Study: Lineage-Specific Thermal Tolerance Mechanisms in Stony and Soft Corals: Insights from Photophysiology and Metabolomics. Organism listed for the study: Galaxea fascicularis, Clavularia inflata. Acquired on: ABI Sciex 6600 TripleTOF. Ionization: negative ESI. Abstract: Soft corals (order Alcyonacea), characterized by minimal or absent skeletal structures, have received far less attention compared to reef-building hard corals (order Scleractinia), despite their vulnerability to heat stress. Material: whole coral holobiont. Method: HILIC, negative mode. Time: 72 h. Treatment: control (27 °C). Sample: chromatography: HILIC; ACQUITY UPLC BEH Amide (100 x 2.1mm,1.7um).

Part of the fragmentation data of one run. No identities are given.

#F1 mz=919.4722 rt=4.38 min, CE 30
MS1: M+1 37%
**TALL (>30%)** 216.9994; 334.0798
**MEDIUM (10-30%)** 568.2415
**SHORT (<10%)** 451.1516

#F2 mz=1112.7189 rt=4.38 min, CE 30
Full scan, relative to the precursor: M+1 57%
**TALL (>30%)** 293.1692; 527.3304; 644.4051; 761.4746
**MEDIUM (10-30%)** 176.0948; 410.2429; 761.5072
**SHORT (<10%)** 644.4406

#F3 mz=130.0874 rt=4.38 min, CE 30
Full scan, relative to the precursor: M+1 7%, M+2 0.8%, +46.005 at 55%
**TALL (>30%)** 130.0891

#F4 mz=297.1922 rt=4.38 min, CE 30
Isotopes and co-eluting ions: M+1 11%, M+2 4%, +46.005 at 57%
**TALL (>30%)** 145.0954; 226.1937; 270.1828
**SHORT (<10%)** 130.0869

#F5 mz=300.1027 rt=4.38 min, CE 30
**TALL (>30%)** 58.0305; 78.9586; 139.0293; 171.0042; 258.0830; 258.1022

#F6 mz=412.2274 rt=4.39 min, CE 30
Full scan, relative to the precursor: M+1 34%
**TALL (>30%)** 60.9943

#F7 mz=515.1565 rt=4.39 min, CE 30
**TALL (>30%)** 129.0193; 279.0647; 455.1401
**MEDIUM (10-30%)** 171.0363; 261.0708

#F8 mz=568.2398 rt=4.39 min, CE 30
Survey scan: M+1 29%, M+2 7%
**TALL (>30%)** 216.9996
**SHORT (<10%)** 432.9390

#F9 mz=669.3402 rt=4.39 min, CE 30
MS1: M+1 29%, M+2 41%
**TALL (>30%)** 201.0258
**SHORT (<10%)** 318.0988

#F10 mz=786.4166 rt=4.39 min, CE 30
**TALL (>30%)** 201.0263; 318.1007

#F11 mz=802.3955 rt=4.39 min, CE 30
**TALL (>30%)** 217.0028
**SHORT (<10%)** 334.0824

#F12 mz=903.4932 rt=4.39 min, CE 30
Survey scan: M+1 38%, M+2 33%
**TALL (>30%)** 201.0255; 318.1017
**SHORT (<10%)** 318.2765; 435.1654

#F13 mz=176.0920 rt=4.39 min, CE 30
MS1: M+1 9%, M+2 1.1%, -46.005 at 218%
**TALL (>30%)** 59.0144

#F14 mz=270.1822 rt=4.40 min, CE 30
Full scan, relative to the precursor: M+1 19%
**TALL (>30%)** 59.0138
**MEDIUM (10-30%)** 126.0527; 152.9965

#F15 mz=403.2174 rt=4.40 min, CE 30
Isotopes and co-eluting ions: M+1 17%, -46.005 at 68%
**TALL (>30%)** 315.1710; 359.1994; 373.2080

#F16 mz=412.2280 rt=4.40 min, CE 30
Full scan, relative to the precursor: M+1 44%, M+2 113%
**TALL (>30%)** 60.9921; 60.9973

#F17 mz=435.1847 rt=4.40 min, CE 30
**TALL (>30%)** 201.0245

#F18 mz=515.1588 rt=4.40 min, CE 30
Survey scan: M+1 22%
**TALL (>30%)** 129.0195; 193.0655; 455.1329; 471.2234
**MEDIUM (10-30%)** 89.0250; 279.0811; 323.0888
**SHORT (<10%)** 279.0583

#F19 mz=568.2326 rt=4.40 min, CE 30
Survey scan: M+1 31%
**TALL (>30%)** 217.0033

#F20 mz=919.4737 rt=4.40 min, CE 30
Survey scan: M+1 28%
**TALL (>30%)** 217.0050; 334.0790
**SHORT (<10%)** 451.1673

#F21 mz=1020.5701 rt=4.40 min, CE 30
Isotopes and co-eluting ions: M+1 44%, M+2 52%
**TALL (>30%)** 318.1048; 435.1639; 552.2691
**MEDIUM (10-30%)** 201.0269; 552.2420; 669.3365

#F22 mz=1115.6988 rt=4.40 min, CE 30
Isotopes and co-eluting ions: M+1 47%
**TALL (>30%)** 178.0705; 529.3049; 530.3220; 646.3973
**MEDIUM (10-30%)** 176.0906; 295.1435; 412.2289; 764.4645; 764.4956
**SHORT (<10%)** 179.0658

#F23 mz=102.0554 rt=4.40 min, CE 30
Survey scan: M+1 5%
**TALL (>30%)** 42.0009

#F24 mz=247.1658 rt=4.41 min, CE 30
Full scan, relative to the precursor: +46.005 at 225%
**TALL (>30%)** 130.0874

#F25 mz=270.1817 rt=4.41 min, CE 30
**TALL (>30%)** 126.0537; 130.0880; 152.9878

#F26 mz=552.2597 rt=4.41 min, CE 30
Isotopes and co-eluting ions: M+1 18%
**TALL (>30%)** 201.0234
**MEDIUM (10-30%)** 525.3180; 525.3386
**SHORT (<10%)** 157.0807

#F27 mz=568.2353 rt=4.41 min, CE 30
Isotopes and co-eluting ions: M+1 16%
**TALL (>30%)** 217.0038

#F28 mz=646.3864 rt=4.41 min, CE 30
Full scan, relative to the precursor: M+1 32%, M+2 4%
**TALL (>30%)** 178.0726
**MEDIUM (10-30%)** 60.9943; 116.0711; 134.0825; 176.0953

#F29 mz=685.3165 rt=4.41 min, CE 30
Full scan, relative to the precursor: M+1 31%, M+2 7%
**TALL (>30%)** 217.0025

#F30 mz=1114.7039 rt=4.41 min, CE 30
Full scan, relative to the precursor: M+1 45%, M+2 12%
**TALL (>30%)** 528.3392; 529.3163; 646.3684; 763.4525
**MEDIUM (10-30%)** 529.2951; 529.3267
**SHORT (<10%)** 295.1467; 529.3412; 646.3975

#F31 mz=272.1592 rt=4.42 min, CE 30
**TALL (>30%)** 59.0142; 130.0854
**MEDIUM (10-30%)** 157.1367; 210.0672

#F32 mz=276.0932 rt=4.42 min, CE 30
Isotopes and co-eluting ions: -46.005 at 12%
**TALL (>30%)** 57.9747; 59.0147; 159.0164
**MEDIUM (10-30%)** 115.0233
**SHORT (<10%)** 98.0275

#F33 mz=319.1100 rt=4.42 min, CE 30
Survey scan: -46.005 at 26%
**TALL (>30%)** 59.0149; 155.0236; 158.0392; 161.0127; 202.0270
**MEDIUM (10-30%)** 141.0074; 141.0636; 141.0731; 142.0545; 157.0341; 158.0284; 176.9660; 176.9847; 184.0966; 186.0333; 201.0203
**SHORT (<10%)** 41.9975; 94.0313

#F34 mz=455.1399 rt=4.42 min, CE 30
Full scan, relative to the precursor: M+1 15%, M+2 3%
**TALL (>30%)** 89.0237; 129.0229

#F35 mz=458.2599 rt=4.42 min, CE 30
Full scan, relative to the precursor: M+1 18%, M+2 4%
**TALL (>30%)** 186.1233; 414.2306; 428.2273; 428.2513; 458.2665
**MEDIUM (10-30%)** 200.1359; 410.2364

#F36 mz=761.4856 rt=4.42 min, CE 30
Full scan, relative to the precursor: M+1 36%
**TALL (>30%)** 176.0917
**MEDIUM (10-30%)** 293.1664
**SHORT (<10%)** 59.0156

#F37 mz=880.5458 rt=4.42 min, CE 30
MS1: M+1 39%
**TALL (>30%)** 178.0735; 295.1437
**MEDIUM (10-30%)** 60.9970; 176.0944; 412.2284
**SHORT (<10%)** 177.1033; 529.3074

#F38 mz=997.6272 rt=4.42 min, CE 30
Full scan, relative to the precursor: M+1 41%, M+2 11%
**TALL (>30%)** 178.0738; 295.1464; 527.3398; 529.3080

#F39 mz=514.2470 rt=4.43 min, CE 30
**TALL (>30%)** 470.2121; 514.2493
**MEDIUM (10-30%)** 470.1930
**SHORT (<10%)** 452.1902

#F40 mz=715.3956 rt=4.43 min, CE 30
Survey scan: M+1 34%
**TALL (>30%)** 715.3944
**SHORT (<10%)** 715.4422

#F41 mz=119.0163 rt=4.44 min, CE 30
**TALL (>30%)** 59.0150

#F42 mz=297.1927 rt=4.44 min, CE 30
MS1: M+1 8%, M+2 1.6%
**TALL (>30%)** 145.0985; 226.1892; 270.1833
**SHORT (<10%)** 59.0119

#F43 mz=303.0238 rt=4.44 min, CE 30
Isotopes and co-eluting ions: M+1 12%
**TALL (>30%)** 59.0148; 159.0190; 177.0023
**MEDIUM (10-30%)** 80.0499

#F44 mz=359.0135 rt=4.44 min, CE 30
**TALL (>30%)** 59.0133; 217.0012
**MEDIUM (10-30%)** 173.0132; 201.0220
**SHORT (<10%)** 157.0299; 217.0234

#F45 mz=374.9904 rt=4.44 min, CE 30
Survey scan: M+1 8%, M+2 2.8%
**TALL (>30%)** 217.0019
**MEDIUM (10-30%)** 59.0139; 173.0134
**SHORT (<10%)** 156.9826

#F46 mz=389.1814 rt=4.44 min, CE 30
**TALL (>30%)** 130.0898; 272.0992; 345.1935
**MEDIUM (10-30%)** 87.0578

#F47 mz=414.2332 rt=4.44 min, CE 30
**TALL (>30%)** 186.1299; 201.0272; 300.1938

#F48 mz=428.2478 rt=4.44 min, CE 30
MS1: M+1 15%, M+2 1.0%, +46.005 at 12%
**TALL (>30%)** 186.1316; 428.2531
**MEDIUM (10-30%)** 116.0697; 214.1563
**SHORT (<10%)** 116.0771; 127.0462; 144.0766; 145.0637; 181.0589

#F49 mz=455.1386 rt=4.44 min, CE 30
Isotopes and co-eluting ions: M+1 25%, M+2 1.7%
**TALL (>30%)** 57.0350; 129.0181; 279.0630; 323.0855; 384.1806
**MEDIUM (10-30%)** 193.0742

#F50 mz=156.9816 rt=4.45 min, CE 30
**TALL (>30%)** 59.0146

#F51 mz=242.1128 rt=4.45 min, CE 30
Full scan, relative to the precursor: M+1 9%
**TALL (>30%)** 58.0312; 100.0403; 171.1158
**MEDIUM (10-30%)** 42.0000
**SHORT (<10%)** 61.9888

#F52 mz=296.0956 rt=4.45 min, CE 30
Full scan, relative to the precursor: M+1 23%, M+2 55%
**TALL (>30%)** 75.0083
**MEDIUM (10-30%)** 61.9954

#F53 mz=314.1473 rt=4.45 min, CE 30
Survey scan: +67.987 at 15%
**TALL (>30%)** 115.0573; 123.0539; 127.0558; 130.0901; 183.1420; 201.1044; 237.0969
**MEDIUM (10-30%)** 154.0635; 169.0910; 227.1448

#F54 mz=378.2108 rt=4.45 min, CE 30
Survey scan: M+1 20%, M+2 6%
**TALL (>30%)** 114.0582; 152.0666; 236.1284
**MEDIUM (10-30%)** 61.9888

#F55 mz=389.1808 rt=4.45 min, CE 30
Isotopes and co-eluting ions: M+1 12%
**TALL (>30%)** 59.0147; 217.1382; 272.0874
**MEDIUM (10-30%)** 114.0585; 130.0909; 230.1260

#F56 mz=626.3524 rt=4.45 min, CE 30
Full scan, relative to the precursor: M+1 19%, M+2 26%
**TALL (>30%)** 582.3117

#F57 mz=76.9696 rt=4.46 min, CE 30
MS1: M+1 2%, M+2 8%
**TALL (>30%)** 59.9697
**MEDIUM (10-30%)** 76.9735

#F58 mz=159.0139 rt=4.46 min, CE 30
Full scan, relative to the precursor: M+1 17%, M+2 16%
**TALL (>30%)** 59.0135

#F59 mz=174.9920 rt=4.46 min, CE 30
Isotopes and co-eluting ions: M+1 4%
**TALL (>30%)** 59.0147
**SHORT (<10%)** 131.0081

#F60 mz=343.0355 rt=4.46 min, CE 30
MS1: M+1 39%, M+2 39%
**TALL (>30%)** 59.0147; 201.0231
**MEDIUM (10-30%)** 157.0309

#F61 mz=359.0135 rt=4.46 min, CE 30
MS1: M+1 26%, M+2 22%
**TALL (>30%)** 59.0140; 201.0238; 217.0025
**MEDIUM (10-30%)** 173.0128
**SHORT (<10%)** 156.9814; 157.0331

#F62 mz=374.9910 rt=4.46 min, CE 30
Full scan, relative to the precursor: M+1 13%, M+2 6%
**TALL (>30%)** 217.0034
**MEDIUM (10-30%)** 59.0152; 173.0116

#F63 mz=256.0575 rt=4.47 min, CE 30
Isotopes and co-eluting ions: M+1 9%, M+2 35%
**TALL (>30%)** 82.0314
